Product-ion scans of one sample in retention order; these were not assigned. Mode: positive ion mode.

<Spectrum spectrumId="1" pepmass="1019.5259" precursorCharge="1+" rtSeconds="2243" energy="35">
<mz>569.213 723.328 741.193 759.311 765.371 836.403 854.339 872.496 1001.376</mz>
<intensity>0.04 0.06 0.07 0.07 0.04 0.47 1.00 0.33 0.16</intensity>
</Spectrum>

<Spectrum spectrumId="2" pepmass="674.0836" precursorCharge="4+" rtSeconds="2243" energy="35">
<mz>513.285 606.732 620.927 625.137 633.650 639.257 640.026 645.579 649.935 747.226 779.455 790.891 827.780 847.455 909.527 958.398 1873.999 1892.104 1987.831</mz>
<intensity>0.04 0.14 0.05 0.09 0.05 0.16 0.10 0.22 1.00 0.05 0.05 0.04 0.11 0.04 0.05 0.04 0.05 0.07 0.06</intensity>
</Spectrum>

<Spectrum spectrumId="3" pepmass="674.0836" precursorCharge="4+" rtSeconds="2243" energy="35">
<mz>606.677 620.970 625.245 639.333 645.422 649.867 747.083 779.449 790.723 827.693 847.046 909.269 958.329 1939.449 1959.729 1990.388 1992.308</mz>
<intensity>0.20 0.08 0.11 0.27 0.15 1.00 0.08 0.05 0.10 0.10 0.04 0.08 0.10 0.04 0.05 0.05 0.15</intensity>
</Spectrum>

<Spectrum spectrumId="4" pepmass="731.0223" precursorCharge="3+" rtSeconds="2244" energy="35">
<mz>498.454 580.096 678.220 682.718 708.396 709.520 711.632 719.551 742.404 770.481 864.762 865.628 914.997 915.825 979.575 980.264 1014.342 1015.108 1023.033 1023.775 1952.284 1991.720</mz>
<intensity>0.20 0.25 0.42 0.21 0.35 0.12 0.16 0.36 0.14 0.14 0.45 0.11 0.13 0.20 0.68 1.00 0.36 0.12 0.37 0.72 0.14 0.12</intensity>
</Spectrum>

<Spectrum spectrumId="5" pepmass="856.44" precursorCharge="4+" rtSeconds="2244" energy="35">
<mz>496.381 610.458 643.392 692.361 709.438 1993.578 1995.402</mz>
<intensity>0.05 0.12 1.00 0.04 0.21 0.06 0.06</intensity>
</Spectrum>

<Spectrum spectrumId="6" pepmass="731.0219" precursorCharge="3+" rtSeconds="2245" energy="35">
<mz>498.535 580.124 676.728 678.170 682.740 708.406 711.600 719.621 742.704 770.448 864.884 906.411 915.320 916.156 971.014 979.840 980.671 1014.354 1023.425 1024.173 1033.409 1940.979</mz>
<intensity>0.13 0.18 0.07 0.23 0.17 0.22 0.19 0.21 0.15 0.08 0.30 0.10 0.14 0.07 0.09 1.00 0.25 0.23 0.61 0.15 0.09 0.08</intensity>
</Spectrum>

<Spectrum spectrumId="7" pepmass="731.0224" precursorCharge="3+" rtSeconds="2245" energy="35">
<mz>498.439 580.055 647.512 676.531 678.215 682.523 708.442 711.651 719.363 742.467 770.516 864.762 915.007 915.644 979.830 1014.093 1014.749 1023.061 1023.703 1033.482 1973.639 1990.714</mz>
<intensity>0.08 0.17 0.09 0.08 0.34 0.10 0.25 0.16 0.16 0.11 0.09 0.34 0.14 0.09 1.00 0.10 0.13 0.42 0.32 0.09 0.12 0.10</intensity>
</Spectrum>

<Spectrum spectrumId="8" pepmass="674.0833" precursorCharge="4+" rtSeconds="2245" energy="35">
<mz>606.404 607.016 620.938 625.305 639.275 640.058 645.471 649.898 779.486 790.801 827.348 909.299</mz>
<intensity>0.06 0.11 0.08 0.09 0.16 0.09 0.15 1.00 0.04 0.06 0.05 0.09</intensity>
</Spectrum>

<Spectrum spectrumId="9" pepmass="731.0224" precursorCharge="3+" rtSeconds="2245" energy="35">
<mz>580.096 653.716 676.557 677.909 678.622 682.747 708.375 709.435 711.442 719.426 742.891 864.836 915.020 915.760 979.871 980.720 1014.433 1023.329 1024.289 1033.406 1994.476 1996.335</mz>
<intensity>0.23 0.09 0.14 0.16 0.18 0.25 0.31 0.09 0.10 0.27 0.16 0.31 0.13 0.23 1.00 0.42 0.25 0.76 0.29 0.13 0.21 0.12</intensity>
</Spectrum>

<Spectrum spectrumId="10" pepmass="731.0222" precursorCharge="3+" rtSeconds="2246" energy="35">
<mz>498.383 580.060 647.521 676.737 678.195 682.674 708.383 711.335 719.207 719.870 742.697 770.478 864.743 906.187 915.372 979.852 980.659 1014.337 1015.146 1023.031 1023.734 1196.551</mz>
<intensity>0.09 0.19 0.09 0.12 0.30 0.15 0.25 0.10 0.17 0.10 0.17 0.11 0.32 0.07 0.25 1.00 0.19 0.32 0.11 0.27 0.54 0.09</intensity>
</Spectrum>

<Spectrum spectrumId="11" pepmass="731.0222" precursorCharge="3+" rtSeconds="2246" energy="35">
<mz>498.534 580.036 647.678 653.605 678.152 682.683 708.387 709.516 711.481 719.378 742.702 770.525 837.345 864.820 915.292 970.910 979.876 1014.324 1023.377 1978.317 1979.034 1997.657</mz>
<intensity>0.12 0.18 0.09 0.07 0.28 0.13 0.24 0.07 0.08 0.22 0.16 0.10 0.07 0.34 0.24 0.08 1.00 0.24 0.62 0.09 0.08 0.08</intensity>
</Spectrum>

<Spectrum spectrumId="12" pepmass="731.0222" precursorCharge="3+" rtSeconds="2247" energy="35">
<mz>498.616 579.881 678.128 682.708 708.381 709.480 711.477 719.820 742.641 864.845 915.319 916.053 970.831 979.851 980.601 981.244 1014.037 1014.650 1023.374 1024.274 1858.082 1994.742</mz>
<intensity>0.16 0.16 0.29 0.24 0.31 0.09 0.15 0.23 0.16 0.25 0.28 0.09 0.09 1.00 0.30 0.09 0.12 0.10 0.70 0.19 0.11 0.16</intensity>
</Spectrum>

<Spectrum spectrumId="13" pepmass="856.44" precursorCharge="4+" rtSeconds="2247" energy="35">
<mz>496.321 610.385 643.369 692.308 709.408 1965.673</mz>
<intensity>0.05 0.11 1.00 0.06 0.22 0.10</intensity>
</Spectrum>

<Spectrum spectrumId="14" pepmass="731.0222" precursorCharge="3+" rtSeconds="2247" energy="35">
<mz>580.121 678.188 682.791 708.385 709.397 711.695 719.302 720.000 742.802 770.348 864.833 865.613 915.183 915.815 979.827 980.815 1014.357 1015.315 1023.349 1024.266 1986.224 1999.881</mz>
<intensity>0.20 0.29 0.20 0.30 0.09 0.18 0.11 0.16 0.13 0.13 0.33 0.10 0.12 0.17 1.00 0.42 0.23 0.13 0.72 0.34 0.15 0.20</intensity>
</Spectrum>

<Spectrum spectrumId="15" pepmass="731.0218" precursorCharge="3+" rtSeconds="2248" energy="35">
<mz>498.561 579.900 647.570 653.558 676.723 678.019 678.624 682.563 708.360 709.559 711.614 719.356 742.684 770.453 837.565 864.736 915.348 970.738 979.806 1014.332 1023.336 1033.503</mz>
<intensity>0.12 0.11 0.08 0.05 0.05 0.24 0.06 0.15 0.25 0.06 0.16 0.22 0.14 0.11 0.06 0.28 0.24 0.06 1.00 0.22 0.63 0.08</intensity>
</Spectrum>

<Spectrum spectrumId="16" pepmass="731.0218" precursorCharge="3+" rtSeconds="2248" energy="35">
<mz>498.452 580.045 647.594 677.888 678.513 682.635 708.403 709.487 711.602 719.741 742.762 864.770 865.538 915.258 979.856 980.779 1014.373 1015.196 1023.327 1024.102 1983.991 1990.961</mz>
<intensity>0.07 0.24 0.09 0.16 0.13 0.17 0.30 0.10 0.16 0.20 0.16 0.27 0.10 0.19 1.00 0.38 0.25 0.10 0.54 0.19 0.07 0.07</intensity>
</Spectrum>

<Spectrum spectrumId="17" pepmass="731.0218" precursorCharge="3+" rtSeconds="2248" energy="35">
<mz>498.604 580.172 647.741 677.935 678.690 682.565 708.431 709.486 711.622 719.523 742.808 770.478 864.823 865.711 915.301 979.844 980.864 1014.250 1015.425 1023.337 1024.246 1990.405</mz>
<intensity>0.10 0.22 0.11 0.25 0.17 0.12 0.30 0.11 0.18 0.27 0.17 0.09 0.36 0.15 0.26 1.00 0.53 0.28 0.13 0.67 0.40 0.13</intensity>
</Spectrum>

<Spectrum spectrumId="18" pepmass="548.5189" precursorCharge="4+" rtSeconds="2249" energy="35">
<mz>234.193 345.703 452.387 495.552 507.973 528.038 539.818 576.906 604.615 610.643 647.631 653.631 676.642 682.689 690.358 742.619 743.475 864.746 1935.105 1985.853 1987.750 1990.531</mz>
<intensity>0.05 0.08 0.05 0.38 0.06 0.05 0.28 0.05 0.06 0.13 0.48 0.70 0.31 1.00 0.07 0.32 0.05 0.05 0.06 0.15 0.10 0.13</intensity>
</Spectrum>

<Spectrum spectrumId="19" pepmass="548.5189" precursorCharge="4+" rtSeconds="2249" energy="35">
<mz>345.807 385.797 452.484 495.435 507.698 535.366 539.775 576.907 604.496 610.574 647.524 653.530 676.592 678.169 682.558 690.372 702.681 742.693 864.618 1997.709</mz>
<intensity>0.10 0.07 0.08 0.37 0.06 0.07 0.27 0.05 0.05 0.11 0.38 0.63 0.30 0.06 1.00 0.11 0.09 0.41 0.05 0.10</intensity>
</Spectrum>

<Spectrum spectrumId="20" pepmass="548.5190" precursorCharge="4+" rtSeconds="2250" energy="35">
<mz>345.848 385.762 452.488 486.077 495.468 507.814 512.133 535.470 539.807 604.596 610.582 647.605 653.618 667.657 676.646 678.177 682.680 690.356 742.708 864.821 1986.834 1988.148</mz>
<intensity>0.11 0.04 0.09 0.07 0.36 0.06 0.05 0.08 0.23 0.07 0.10 0.48 0.69 0.06 0.31 0.09 1.00 0.07 0.37 0.06 0.12 0.08</intensity>
</Spectrum>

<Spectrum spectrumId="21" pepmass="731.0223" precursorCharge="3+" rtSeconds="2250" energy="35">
<mz>498.517 580.077 676.779 678.157 682.765 708.396 709.427 711.669 719.419 720.179 742.764 864.784 865.746 915.326 916.325 979.873 980.811 1014.355 1015.195 1023.325 1024.301 1971.963</mz>
<intensity>0.13 0.15 0.09 0.31 0.16 0.28 0.12 0.17 0.14 0.07 0.13 0.33 0.11 0.19 0.09 1.00 0.35 0.22 0.11 0.53 0.26 0.09</intensity>
</Spectrum>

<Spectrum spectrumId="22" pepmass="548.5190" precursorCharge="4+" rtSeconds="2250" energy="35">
<mz>345.699 385.780 442.994 452.458 485.997 495.522 507.768 535.342 539.789 604.582 610.578 647.536 653.565 667.757 676.576 677.849 682.570 690.455 708.449 742.709 864.670 1975.783</mz>
<intensity>0.12 0.04 0.06 0.09 0.07 0.40 0.06 0.12 0.26 0.06 0.16 0.42 0.65 0.05 0.25 0.06 1.00 0.09 0.05 0.35 0.05 0.05</intensity>
</Spectrum>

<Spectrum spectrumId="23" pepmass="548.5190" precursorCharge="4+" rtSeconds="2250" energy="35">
<mz>234.106 345.845 452.526 486.115 495.550 507.872 533.277 535.295 539.947 610.632 647.780 653.287 653.908 667.276 676.858 678.235 682.724 690.413 742.698 743.550 1982.262</mz>
<intensity>0.05 0.12 0.06 0.09 0.40 0.07 0.06 0.06 0.39 0.15 0.38 0.19 0.56 0.05 0.29 0.05 1.00 0.08 0.33 0.05 0.05</intensity>
</Spectrum>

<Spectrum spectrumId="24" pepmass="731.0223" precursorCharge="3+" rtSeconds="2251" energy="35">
<mz>498.976 580.285 647.857 676.847 677.924 678.703 683.009 708.408 709.366 711.519 712.211 719.924 864.878 865.733 915.531 916.268 980.259 981.349 1014.787 1023.573 1024.331 1025.272</mz>
<intensity>0.14 0.12 0.10 0.09 0.13 0.20 0.14 0.19 0.10 0.09 0.11 0.23 0.17 0.12 0.19 0.12 1.00 0.20 0.18 0.44 0.29 0.07</intensity>
</Spectrum>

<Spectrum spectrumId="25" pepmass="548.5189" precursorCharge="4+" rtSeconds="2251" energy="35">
<mz>234.124 345.660 385.823 452.335 495.540 507.734 535.211 539.795 576.836 604.757 610.726 647.632 653.618 667.554 676.645 678.146 682.687 690.445 702.785 742.738 864.772 1994.087</mz>
<intensity>0.05 0.05 0.07 0.08 0.41 0.06 0.06 0.34 0.07 0.09 0.13 0.48 0.77 0.09 0.41 0.06 1.00 0.07 0.05 0.32 0.04 0.21</intensity>
</Spectrum>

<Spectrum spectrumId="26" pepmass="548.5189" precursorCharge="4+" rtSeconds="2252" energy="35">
<mz>345.900 385.815 452.567 495.456 507.820 535.405 539.787 576.684 604.653 610.509 647.552 653.569 667.555 676.560 678.205 682.602 690.392 702.578 742.668 1989.571 1991.034 1996.224</mz>
<intensity>0.13 0.06 0.08 0.40 0.06 0.11 0.32 0.05 0.06 0.11 0.48 0.70 0.05 0.35 0.13 1.00 0.08 0.07 0.37 0.06 0.05 0.15</intensity>
</Spectrum>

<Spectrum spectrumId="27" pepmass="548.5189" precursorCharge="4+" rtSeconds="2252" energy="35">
<mz>234.141 345.803 385.929 452.465 486.117 495.618 535.584 539.823 604.603 610.688 647.696 653.130 653.737 667.588 676.733 678.033 682.226 682.856 690.358 702.694 742.710 1971.613</mz>
<intensity>0.06 0.10 0.04 0.06 0.05 0.52 0.09 0.44 0.05 0.13 0.50 0.04 0.93 0.09 0.35 0.06 0.06 1.00 0.09 0.05 0.34 0.05</intensity>
</Spectrum>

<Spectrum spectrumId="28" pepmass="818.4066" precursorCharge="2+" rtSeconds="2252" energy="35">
<mz>627.297 669.713 683.774 692.325 710.569 712.525 719.337 726.452 728.011 737.360 777.572 786.401 800.788 809.514 882.598 893.392 899.538 1250.701 1253.537 1366.599 1367.530 1379.634</mz>
<intensity>0.20 0.05 0.22 0.10 0.07 0.08 0.47 0.17 0.32 0.09 0.35 0.15 0.16 1.00 0.19 0.11 0.06 0.14 0.13 0.11 0.07 0.05</intensity>
</Spectrum>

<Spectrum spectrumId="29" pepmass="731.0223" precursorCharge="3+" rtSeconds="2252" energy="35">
<mz>498.592 580.130 647.844 678.287 682.929 708.383 709.461 712.131 719.850 743.196 864.925 865.682 906.810 915.661 980.000 980.622 981.296 1014.475 1015.218 1023.818 1024.817 1991.797</mz>
<intensity>0.16 0.21 0.21 0.39 0.23 0.28 0.18 0.13 0.32 0.13 0.31 0.18 0.12 0.34 1.00 0.55 0.35 0.28 0.20 0.95 0.18 0.17</intensity>
</Spectrum>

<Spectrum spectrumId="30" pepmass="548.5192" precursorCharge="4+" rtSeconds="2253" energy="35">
<mz>234.138 345.763 452.540 486.128 495.595 535.497 539.920 610.713 647.836 653.668 667.719 676.422 677.022 678.037 682.764 690.423 742.724 743.633 1951.275 1963.401</mz>
<intensity>0.04 0.08 0.07 0.04 0.28 0.04 0.36 0.14 0.46 0.71 0.05 0.15 0.17 0.06 1.00 0.06 0.29 0.05 0.05 0.05</intensity>
</Spectrum>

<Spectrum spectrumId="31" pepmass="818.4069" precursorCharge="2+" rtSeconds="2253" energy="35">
<mz>556.328 627.285 683.879 692.587 695.718 710.929 719.311 725.881 726.559 728.101 737.370 777.642 786.568 800.691 809.623 882.570 893.458 899.509 1006.489 1250.637 1253.607 1366.721</mz>
<intensity>0.08 0.15 0.15 0.13 0.08 0.07 0.49 0.07 0.14 0.38 0.09 0.37 0.17 0.16 1.00 0.19 0.08 0.07 0.07 0.16 0.19 0.13</intensity>
</Spectrum>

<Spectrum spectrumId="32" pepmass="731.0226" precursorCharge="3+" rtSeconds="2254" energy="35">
<mz>580.296 647.790 677.031 678.358 679.092 682.955 708.383 709.448 712.113 719.851 743.046 864.979 865.833 915.535 916.144 980.224 981.209 1014.602 1015.293 1023.567 1024.382 1999.593</mz>
<intensity>0.18 0.07 0.09 0.23 0.11 0.21 0.21 0.16 0.12 0.28 0.12 0.25 0.22 0.16 0.13 1.00 0.25 0.18 0.12 0.49 0.36 0.15</intensity>
</Spectrum>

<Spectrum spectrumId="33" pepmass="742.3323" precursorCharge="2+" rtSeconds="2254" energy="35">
<mz>459.255 541.402 560.466 601.914 610.975 639.236 647.420 659.748 668.748 684.459 693.402 724.468 733.735 837.336 845.554 924.459 1007.322 1025.367 1029.839 1031.607 1198.524 1336.532</mz>
<intensity>0.41 0.17 0.10 0.08 0.07 0.70 0.08 0.49 0.26 0.07 0.89 0.79 0.15 0.20 1.00 0.19 0.20 0.60 0.08 0.09 0.13 0.41</intensity>
</Spectrum>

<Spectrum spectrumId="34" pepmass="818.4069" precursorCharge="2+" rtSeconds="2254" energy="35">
<mz>613.267 627.338 683.858 692.729 710.791 719.335 720.079 726.413 728.023 737.377 777.719 786.722 800.833 809.666 882.618 893.333 1006.634 1250.563 1251.531 1253.669 1366.526 1367.721</mz>
<intensity>0.06 0.13 0.15 0.14 0.07 0.33 0.06 0.14 0.30 0.11 0.27 0.11 0.13 1.00 0.13 0.07 0.06 0.11 0.07 0.08 0.10 0.07</intensity>
</Spectrum>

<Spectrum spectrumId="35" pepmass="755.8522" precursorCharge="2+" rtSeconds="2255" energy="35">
<mz>310.188 407.353 587.219 591.469 601.497 660.503 668.899 674.158 683.077 726.522 737.920 738.659 920.335 924.581 1038.578 1104.485 1201.617 1202.684 1267.589 1347.783 1364.656 1365.799</mz>
<intensity>0.16 0.17 0.19 0.22 0.18 0.11 0.11 0.29 0.68 0.22 0.19 0.24 0.29 0.59 0.43 0.34 0.94 0.18 0.30 0.14 1.00 0.27</intensity>
</Spectrum>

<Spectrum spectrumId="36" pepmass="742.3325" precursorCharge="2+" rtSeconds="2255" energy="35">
<mz>459.303 621.158 639.327 659.943 668.873 675.454 684.339 687.975 693.469 715.388 724.421 733.357 827.317 837.428 845.470 924.366 927.549 1007.386 1025.287 1198.432 1223.599 1336.559</mz>
<intensity>0.30 0.09 0.51 0.47 0.17 0.10 0.07 0.10 0.66 0.08 1.00 0.11 0.08 0.10 0.96 0.13 0.13 0.16 0.43 0.12 0.17 0.40</intensity>
</Spectrum>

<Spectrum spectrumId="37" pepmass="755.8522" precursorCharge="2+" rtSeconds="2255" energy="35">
<mz>310.216 554.537 587.293 591.385 669.099 674.251 683.082 726.396 738.473 739.248 920.373 924.544 925.654 957.916 1038.532 1104.524 1201.725 1202.630 1267.457 1268.629 1364.701 1365.757</mz>
<intensity>0.20 0.19 0.22 0.32 0.21 0.39 1.00 0.23 0.43 0.19 0.23 0.71 0.27 0.40 0.43 0.39 0.96 0.46 0.28 0.22 0.93 0.71</intensity>
</Spectrum>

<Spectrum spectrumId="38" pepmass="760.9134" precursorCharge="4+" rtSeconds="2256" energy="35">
<mz>575.507 609.973 702.007 712.490 719.892 823.039 883.797 893.078 912.117 935.769 959.441 960.264 1001.493 1933.884 1942.719 1950.206 1952.570 1974.594 1977.513 1979.902 1992.541 1996.683</mz>
<intensity>0.04 0.04 0.18 0.09 0.73 0.32 0.04 0.46 0.09 1.00 0.89 0.05 0.06 0.06 0.12 0.05 0.05 0.28 0.05 0.06 0.11 0.19</intensity>
</Spectrum>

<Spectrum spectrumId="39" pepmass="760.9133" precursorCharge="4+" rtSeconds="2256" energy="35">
<mz>610.021 670.109 702.139 712.464 719.981 823.184 893.213 912.350 935.883 959.548 1099.804 1944.272 1980.122 1999.474</mz>
<intensity>0.06 0.07 0.16 0.05 0.80 0.30 0.47 0.09 1.00 0.84 0.04 0.04 0.09 0.16</intensity>
</Spectrum>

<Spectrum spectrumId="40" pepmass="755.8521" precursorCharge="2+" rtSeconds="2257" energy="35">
<mz>310.186 407.243 441.265 473.211 587.268 591.471 601.398 660.128 669.026 674.122 683.006 726.461 738.241 920.429 924.587 1038.658 1104.493 1201.647 1202.692 1267.579 1364.670 1365.760</mz>
<intensity>0.13 0.13 0.09 0.09 0.15 0.22 0.19 0.10 0.08 0.27 0.66 0.15 0.30 0.18 0.50 0.32 0.24 1.00 0.14 0.29 0.81 0.19</intensity>
</Spectrum>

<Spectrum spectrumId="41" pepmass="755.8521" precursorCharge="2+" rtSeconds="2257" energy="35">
<mz>310.172 407.404 554.478 587.225 591.454 601.592 669.116 674.180 683.135 738.505 747.187 920.424 924.557 925.595 1038.526 1039.655 1104.544 1201.662 1202.694 1267.525 1364.756 1365.714</mz>
<intensity>0.19 0.20 0.25 0.19 0.28 0.26 0.30 0.38 0.79 0.45 0.23 0.22 0.53 0.18 0.45 0.18 0.27 1.00 0.54 0.26 0.97 0.52</intensity>
</Spectrum>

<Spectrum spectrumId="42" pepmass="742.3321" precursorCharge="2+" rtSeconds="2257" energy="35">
<mz>459.405 541.758 611.102 612.331 619.869 633.319 639.284 668.781 675.425 684.513 693.476 694.321 724.370 729.012 733.522 831.206 837.253 845.545 882.509 1007.397 1025.316 1336.554</mz>
<intensity>0.18 0.17 0.11 0.14 0.12 0.11 0.58 0.15 0.14 0.15 0.19 0.29 1.00 0.20 0.16 0.14 0.21 0.46 0.12 0.20 0.19 0.20</intensity>
</Spectrum>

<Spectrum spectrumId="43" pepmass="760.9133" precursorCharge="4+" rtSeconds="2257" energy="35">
<mz>609.881 701.996 712.470 715.444 719.823 822.997 893.015 912.019 935.744 959.351 1875.220 1917.805 1945.507 1993.090 1995.737 1999.909</mz>
<intensity>0.07 0.14 0.10 0.06 0.61 0.27 0.60 0.08 0.96 1.00 0.09 0.12 0.08 0.17 0.66 0.08</intensity>
</Spectrum>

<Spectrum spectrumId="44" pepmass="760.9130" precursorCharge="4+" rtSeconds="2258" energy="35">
<mz>575.481 670.308 702.139 719.932 823.149 893.172 935.896 959.570 1907.147 1978.457 1984.906</mz>
<intensity>0.04 0.04 0.14 0.68 0.30 0.47 1.00 0.93 0.06 0.07 0.05</intensity>
</Spectrum>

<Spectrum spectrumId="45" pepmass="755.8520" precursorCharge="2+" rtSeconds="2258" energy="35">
<mz>310.151 407.252 587.211 591.430 601.458 660.238 668.998 674.122 683.063 724.538 726.506 727.429 738.384 920.499 924.541 1038.537 1104.545 1201.612 1202.632 1267.549 1364.675 1365.686</mz>
<intensity>0.21 0.17 0.17 0.25 0.13 0.10 0.20 0.27 0.80 0.09 0.16 0.09 0.14 0.25 0.62 0.40 0.33 1.00 0.14 0.30 0.95 0.24</intensity>
</Spectrum>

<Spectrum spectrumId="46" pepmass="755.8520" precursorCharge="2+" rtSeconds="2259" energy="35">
<mz>310.207 407.324 587.292 591.406 601.688 669.125 674.247 683.114 726.495 738.736 747.169 920.452 924.535 925.513 957.939 1038.612 1104.559 1201.653 1202.606 1267.578 1364.687 1365.738</mz>
<intensity>0.18 0.18 0.20 0.24 0.22 0.19 0.24 0.94 0.17 0.30 0.22 0.25 0.62 0.23 0.22 0.41 0.35 0.79 0.50 0.26 1.00 0.56</intensity>
</Spectrum>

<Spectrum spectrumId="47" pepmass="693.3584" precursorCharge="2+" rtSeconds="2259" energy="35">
<mz>503.282 528.285 619.552 628.021 659.317 675.882 684.586 709.632 710.452 772.367 866.531 1000.520 1129.545</mz>
<intensity>0.06 0.07 0.09 0.10 0.21 0.06 1.00 0.06 0.20 0.07 0.12 0.08 0.04</intensity>
</Spectrum>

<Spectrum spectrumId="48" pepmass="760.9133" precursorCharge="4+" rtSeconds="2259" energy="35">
<mz>610.051 662.947 701.983 712.288 719.900 782.110 823.045 893.052 912.121 919.076 929.898 935.721 959.447 1001.732 1918.838 1939.342 1966.334 1970.121 1971.521 1975.768 1979.458 1988.666</mz>
<intensity>0.08 0.05 0.24 0.06 0.70 0.05 0.29 0.44 0.07 0.04 0.04 1.00 0.98 0.07 0.09 0.05 0.10 0.06 0.05 0.04 0.08 0.06</intensity>
</Spectrum>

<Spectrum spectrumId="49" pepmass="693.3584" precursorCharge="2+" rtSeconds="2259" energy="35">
<mz>503.376 528.247 597.333 619.476 628.093 659.275 660.379 675.819 684.429 685.144 709.699 710.479 711.502 727.438 772.535 773.476 866.522 867.535 883.576 1000.496 1001.549 1129.653</mz>
<intensity>0.12 0.10 0.07 0.20 0.11 0.26 0.09 0.07 1.00 0.67 0.06 0.27 0.10 0.06 0.09 0.05 0.13 0.08 0.05 0.14 0.07 0.06</intensity>
</Spectrum>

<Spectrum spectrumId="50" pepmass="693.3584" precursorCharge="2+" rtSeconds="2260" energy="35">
<mz>503.334 528.375 597.522 619.255 628.231 659.339 660.427 676.005 684.586 709.679 710.457 711.453 727.468 772.497 866.492 1000.474 1129.594</mz>
<intensity>0.08 0.05 0.04 0.13 0.09 0.20 0.04 0.07 1.00 0.06 0.23 0.06 0.07 0.08 0.14 0.10 0.06</intensity>
</Spectrum>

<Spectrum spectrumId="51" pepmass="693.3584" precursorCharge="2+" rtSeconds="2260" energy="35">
<mz>503.268 528.268 597.360 619.494 628.094 659.354 676.077 684.711 710.442 711.493 727.487 772.380 866.566 1000.488 1001.577 1129.521</mz>
<intensity>0.06 0.06 0.04 0.13 0.07 0.16 0.06 1.00 0.20 0.06 0.05 0.07 0.11 0.09 0.04 0.05</intensity>
</Spectrum>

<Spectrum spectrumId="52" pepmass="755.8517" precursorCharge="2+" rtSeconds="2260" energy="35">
<mz>310.146 407.285 554.764 587.282 591.390 669.025 674.585 682.886 683.598 738.677 920.471 924.554 925.599 1038.589 1104.578 1201.654 1202.643 1267.600 1268.588 1364.655 1365.677 1366.745</mz>
<intensity>0.29 0.26 0.25 0.29 0.38 0.21 0.40 0.52 0.81 0.31 0.22 0.63 0.33 0.46 0.39 0.92 0.68 0.32 0.22 1.00 0.96 0.26</intensity>
</Spectrum>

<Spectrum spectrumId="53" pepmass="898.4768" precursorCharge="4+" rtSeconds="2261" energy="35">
<mz>701.989 725.661 754.782 755.578 816.748 819.269 832.717 837.244 852.848 857.457 861.905 945.520 997.542 1092.358 1116.054 1136.789 1144.538 1149.000 1224.332 1225.205 1882.069 1911.621</mz>
<intensity>0.07 0.07 0.09 0.06 1.00 0.07 0.12 0.30 0.11 0.18 0.47 0.11 0.10 0.12 0.66 0.14 0.12 0.71 0.11 0.06 0.07 0.12</intensity>
</Spectrum>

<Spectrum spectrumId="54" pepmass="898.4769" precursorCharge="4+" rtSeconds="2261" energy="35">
<mz>701.955 725.630 754.813 816.668 819.374 832.661 837.138 852.750 857.453 861.946 882.789 945.301 997.543 1049.000 1092.276 1115.838 1136.698 1144.575 1148.793 1224.215 1224.871 1977.937</mz>
<intensity>0.07 0.10 0.13 1.00 0.10 0.12 0.29 0.10 0.10 0.51 0.07 0.13 0.09 0.10 0.20 0.59 0.18 0.18 0.61 0.08 0.06 0.08</intensity>
</Spectrum>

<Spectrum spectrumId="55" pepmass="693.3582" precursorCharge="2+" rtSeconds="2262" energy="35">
<mz>503.380 528.264 597.535 619.608 627.918 659.339 676.113 684.576 709.349 710.438 711.480 727.492 772.467 866.554 883.568 1000.544 1129.560</mz>
<intensity>0.10 0.05 0.06 0.12 0.08 0.22 0.12 1.00 0.04 0.23 0.05 0.06 0.08 0.15 0.05 0.11 0.05</intensity>
</Spectrum>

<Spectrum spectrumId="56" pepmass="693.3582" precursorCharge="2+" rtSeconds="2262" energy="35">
<mz>503.269 528.272 597.414 619.316 628.011 659.301 660.357 676.146 684.688 710.474 711.452 772.529 866.561 867.566 1000.554 1129.536</mz>
<intensity>0.06 0.06 0.04 0.11 0.10 0.16 0.05 0.08 1.00 0.18 0.05 0.07 0.09 0.06 0.08 0.04</intensity>
</Spectrum>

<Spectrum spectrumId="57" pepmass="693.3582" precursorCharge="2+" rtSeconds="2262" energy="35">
<mz>503.324 528.304 597.406 619.289 620.069 628.138 659.336 660.266 675.818 676.611 684.700 685.533 709.575 710.403 711.415 727.516 772.469 866.545 867.537 883.438 1000.457 1129.525</mz>
<intensity>0.09 0.06 0.05 0.08 0.07 0.09 0.21 0.05 0.05 0.05 1.00 0.18 0.05 0.20 0.10 0.05 0.07 0.12 0.04 0.05 0.09 0.05</intensity>
</Spectrum>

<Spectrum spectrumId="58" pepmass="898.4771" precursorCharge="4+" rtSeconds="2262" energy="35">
<mz>754.481 755.443 816.626 832.566 837.110 852.809 857.363 861.878 945.456 997.537 1049.164 1054.587 1087.634 1092.181 1115.889 1136.531 1144.644 1148.836 1224.488 1962.927 1970.646 1977.690</mz>
<intensity>0.07 0.11 1.00 0.08 0.22 0.11 0.10 0.40 0.14 0.09 0.12 0.06 0.07 0.06 0.59 0.10 0.14 0.54 0.14 0.06 0.12 0.10</intensity>
</Spectrum>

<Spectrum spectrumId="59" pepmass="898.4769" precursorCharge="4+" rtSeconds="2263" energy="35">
<mz>701.853 725.625 754.649 755.389 816.754 832.793 837.170 852.810 857.482 862.018 945.845 997.432 1049.202 1054.726 1087.773 1092.150 1115.952 1136.751 1144.599 1149.013 1224.430 1931.431</mz>
<intensity>0.06 0.07 0.09 0.07 1.00 0.10 0.33 0.13 0.14 0.60 0.06 0.08 0.07 0.05 0.11 0.07 0.66 0.19 0.13 0.66 0.21 0.06</intensity>
</Spectrum>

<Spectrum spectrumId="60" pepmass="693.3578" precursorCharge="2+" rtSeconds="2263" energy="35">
<mz>503.322 528.295 597.332 619.318 620.080 627.968 628.607 659.351 660.405 684.694 685.551 709.693 710.461 711.426 727.433 772.453 866.563 867.532 1000.490 1001.472 1129.460</mz>
<intensity>0.06 0.07 0.05 0.08 0.06 0.06 0.04 0.20 0.07 1.00 0.14 0.04 0.19 0.09 0.05 0.08 0.09 0.06 0.09 0.06 0.05</intensity>
</Spectrum>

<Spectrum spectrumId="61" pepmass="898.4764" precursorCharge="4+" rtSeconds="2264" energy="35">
<mz>640.609 725.682 754.910 816.642 832.492 837.112 852.884 857.281 861.880 945.308 997.511 1049.159 1087.522 1092.203 1115.827 1136.612 1144.615 1148.823 1224.192 1962.067 1988.119 1995.452</mz>
<intensity>0.07 0.12 0.17 1.00 0.07 0.36 0.11 0.11 0.40 0.10 0.09 0.14 0.08 0.15 0.57 0.10 0.17 0.56 0.14 0.11 0.19 0.10</intensity>
</Spectrum>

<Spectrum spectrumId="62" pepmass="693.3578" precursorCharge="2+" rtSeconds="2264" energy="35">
<mz>503.292 504.272 528.288 598.314 619.769 628.503 659.312 660.342 676.318 677.053 684.999 685.654 710.453 711.460 712.448 772.453 773.439 866.653 867.579 1001.565 1130.635</mz>
<intensity>0.07 0.04 0.06 0.04 0.12 0.10 0.14 0.15 0.05 0.06 1.00 0.38 0.14 0.16 0.04 0.04 0.06 0.08 0.11 0.08 0.05</intensity>
</Spectrum>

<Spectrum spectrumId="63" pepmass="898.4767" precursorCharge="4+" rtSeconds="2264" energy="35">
<mz>640.610 725.581 754.765 816.701 819.431 837.233 852.753 857.516 862.028 882.787 945.591 1049.341 1087.805 1092.363 1116.011 1136.585 1144.521 1148.947 1224.598 1905.589 1992.288 1996.900</mz>
<intensity>0.09 0.10 0.12 1.00 0.10 0.27 0.09 0.20 0.40 0.10 0.12 0.11 0.10 0.16 0.92 0.17 0.14 0.64 0.16 0.21 0.19 0.35</intensity>
</Spectrum>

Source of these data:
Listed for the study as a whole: food metagenome, blank sample
Mass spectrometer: LTQ-FT (Thermo Fisher Scientific)
Sample: organism: food metagenome; food: Yogurt
Dataset: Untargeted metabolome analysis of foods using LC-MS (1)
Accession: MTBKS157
